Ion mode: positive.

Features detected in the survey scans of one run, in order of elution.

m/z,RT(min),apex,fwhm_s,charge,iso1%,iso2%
519.470,16.53,8.1e0,7,-,-,-
674.669,16.54,3.1e1,5,-,-,-
571.495,16.54,1.4e1,5,-,-,-
526.426,16.54,1.4e1,4,-,-,-
500.522,16.54,9.7e0,5,-,-,-
538.539,16.55,4.3e1,9,-,-,-
648.642,16.55,4.2e1,6,-,-,-
686.663,16.55,1.9e1,5,-,-,-
508.512,16.55,1.8e1,3,-,-,-
492.462,16.55,1.3e1,6,-,-,-
518.480,16.55,1.3e1,6,-,-,-
435.380,16.55,7.1e0,4,-,-,-
610.628,16.56,3.7e1,8,-,-,-
607.599,16.56,3.7e1,8,-,-,-
662.658,16.56,3.4e1,8,-,-,-
521.494,16.56,1.9e1,5,-,-,-
525.547,16.56,1.1e1,4,-,-,-
650.646,16.57,4.5e1,4,-,-,-
593.593,16.57,4.2e1,11,-,-,-
602.573,16.57,3.0e1,4,-,-,-
570.480,16.57,1.7e1,3,-,-,-
141.995,16.57,1.0e1,4,-,-,-
609.627,16.57,3.6e1,3,-,-,-
560.533,16.57,2.4e1,4,-,-,-
556.590,16.57,2.2e1,4,-,-,-
532.489,16.57,2.1e1,6,-,-,-
537.525,16.57,2.0e1,5,-,-,-
215.130,16.57,1.5e1,4,-,-,-
124.094,16.57,1.3e1,7,-,-,-
149.940,16.57,1.0e1,5,-,-,-
406.340,16.58,2.5e1,7,-,-,-
693.711,16.58,1.7e1,6,-,-,-
186.986,16.58,1.0e1,4,-,-,-
111.522,16.58,9.1e0,5,-,-,-
566.566,16.59,3.8e1,5,-,-,-
636.641,16.59,3.6e1,3,-,-,-
538.547,16.59,3.5e1,4,-,-,-
644.609,16.59,3.0e1,6,-,-,-
663.674,16.59,2.6e1,5,-,-,-
524.518,16.60,3.2e1,9,-,-,-
665.682,16.60,1.5e1,6,-,-,-
484.480,16.60,1.3e1,5,-,-,-
639.545,16.60,1.3e1,6,-,-,-
726.691,16.60,1.0e1,4,-,-,-
566.577,16.61,4.5e1,14,-,-,-
182.198,16.61,3.5e1,10,-,-,-
103.964,16.61,2.4e1,10,-,-,-
651.665,16.61,1.7e1,5,-,-,-
667.688,16.61,1.5e1,4,-,-,-
100.079,16.61,6.0e0,3,-,-,-
621.615,16.62,4.2e1,7,-,-,-
624.629,16.62,3.7e1,5,-,-,-
660.657,16.62,3.3e1,4,-,-,-
512.529,16.62,2.7e1,8,-,-,-
595.604,16.62,2.5e1,5,-,-,-
572.521,16.62,1.9e1,10,-,-,-
171.157,16.62,1.3e1,4,-,-,-
443.339,16.62,1.2e1,4,-,-,-
147.940,16.62,1.1e1,4,-,-,-
454.451,16.62,9.1e0,4,-,-,-
499.502,16.62,6.1e0,6,-,-,-
273.178,16.62,3.3e1,7,-,-,-
666.702,16.62,2.4e1,4,-,-,-
600.553,16.62,2.1e1,5,-,-,-
643.609,16.62,1.7e1,4,-,-,-
695.673,16.62,1.5e1,5,-,-,-
713.628,16.62,1.0e1,5,-,-,-
111.527,16.62,1.0e1,8,-,-,-
623.642,16.63,3.4e1,3,-,-,-
688.673,16.63,2.7e1,3,-,-,-
605.580,16.64,3.2e1,6,-,-,-
522.498,16.64,2.6e1,5,-,-,-
678.689,16.64,2.5e1,3,-,-,-
686.645,16.64,2.4e1,3,-,-,-
603.572,16.64,2.4e1,5,-,-,-
139.990,16.64,1.7e1,3,-,-,-
698.676,16.64,1.4e1,4,-,-,-
592.595,16.65,4.4e1,6,-,-,-
574.551,16.65,2.6e1,6,-,-,-
676.692,16.65,2.6e1,5,-,-,-
553.568,16.65,2.2e1,3,-,-,-
513.535,16.65,1.0e1,3,-,-,-
658.606,16.66,2.7e1,3,-,-,-
593.466,16.66,1.0e1,5,-,-,-
595.597,16.67,3.0e1,3,-,-,-
661.641,16.67,2.3e1,11,-,-,-
639.686,16.67,1.3e1,3,-,-,-
141.005,16.67,8.1e0,4,-,-,-
548.524,16.68,2.6e1,8,-,-,-
688.686,16.68,2.0e1,5,-,-,-
184.995,16.68,1.6e1,5,-,-,-
359.242,16.68,1.0e1,3,-,-,-
145.989,16.68,7.7e0,3,-,-,-
622.641,16.68,4.1e1,6,-,-,-
103.960,16.68,2.7e1,9,-,-,-
610.623,16.69,4.4e1,6,-,-,-
562.539,16.69,3.4e1,21,-,-,-
629.589,16.69,2.5e1,5,-,-,-
496.486,16.69,1.8e1,3,-,-,-
673.647,16.69,1.7e1,6,-,-,-
